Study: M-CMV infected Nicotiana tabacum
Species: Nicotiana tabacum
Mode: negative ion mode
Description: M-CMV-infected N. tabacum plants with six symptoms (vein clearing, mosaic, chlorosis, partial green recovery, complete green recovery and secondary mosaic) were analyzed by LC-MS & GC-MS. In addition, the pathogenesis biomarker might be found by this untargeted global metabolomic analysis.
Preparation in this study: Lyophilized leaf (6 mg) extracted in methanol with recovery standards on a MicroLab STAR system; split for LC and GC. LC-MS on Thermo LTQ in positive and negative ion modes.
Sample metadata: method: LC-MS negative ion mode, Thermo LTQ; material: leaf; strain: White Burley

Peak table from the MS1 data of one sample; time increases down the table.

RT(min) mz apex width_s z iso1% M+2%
3.65 895.3 1.9e3 2 - - -
3.65 314.4 1.1e3 7 - - -
3.65 883.0 9.6e2 3 - - -
3.65 108.1 6.6e2 8 - - -
3.66 699.4 4.4e3 3 - - -
3.66 856.9 4.3e3 2 1 75 -
3.66 859.1 3.5e3 3 - - -
3.66 883.6 2.7e3 2 1 71 -
3.66 461.4 2.5e3 2 1 30 -
3.66 742.4 1.6e3 5 - - -
3.66 277.2 1.4e3 2 - - -
3.66 865.2 1.4e3 3 1 65 -
3.66 600.5 9.2e2 4 - - -
3.66 882.5 8.6e2 5 - - -
3.66 236.4 7.1e2 12 - - -
3.66 96.1 7.0e2 5 - - -
3.67 984.4 4.7e3 6 - - -
3.67 407.3 3.1e3 3 1 23 -
3.67 598.2 1.9e3 6 1 45 -
3.67 597.5 1.4e3 3 - - -
3.67 564.5 1.1e3 13 - - -
3.67 472.5 1.0e3 3 - - -
3.67 927.3 8.8e2 3 - - -
3.67 897.5 7.2e2 3 - - -
3.67 402.5 6.8e2 3 - - -
3.67 352.4 5.9e2 3 - - -
3.68 499.2 3.4e3 2 1 26 -
3.68 446.5 2.0e3 3 1 42 -
3.68 598.0 1.8e3 5 1 46 -
3.68 111.0 1.2e3 3 - - -
3.68 399.4 7.9e2 11 - - -
3.68 881.2 7.8e2 5 - - -
3.68 736.4 7.2e2 2 - - -
3.69 603.1 4.3e3 2 1 17 24
3.69 221.1 3.8e3 3 1 23 -
3.69 720.3 3.0e3 3 1 39 21
3.69 585.5 1.8e3 2 - - -
3.69 312.3 1.2e3 4 - - -
3.69 700.4 1.2e3 5 - - -
3.69 400.5 7.3e2 5 - - -
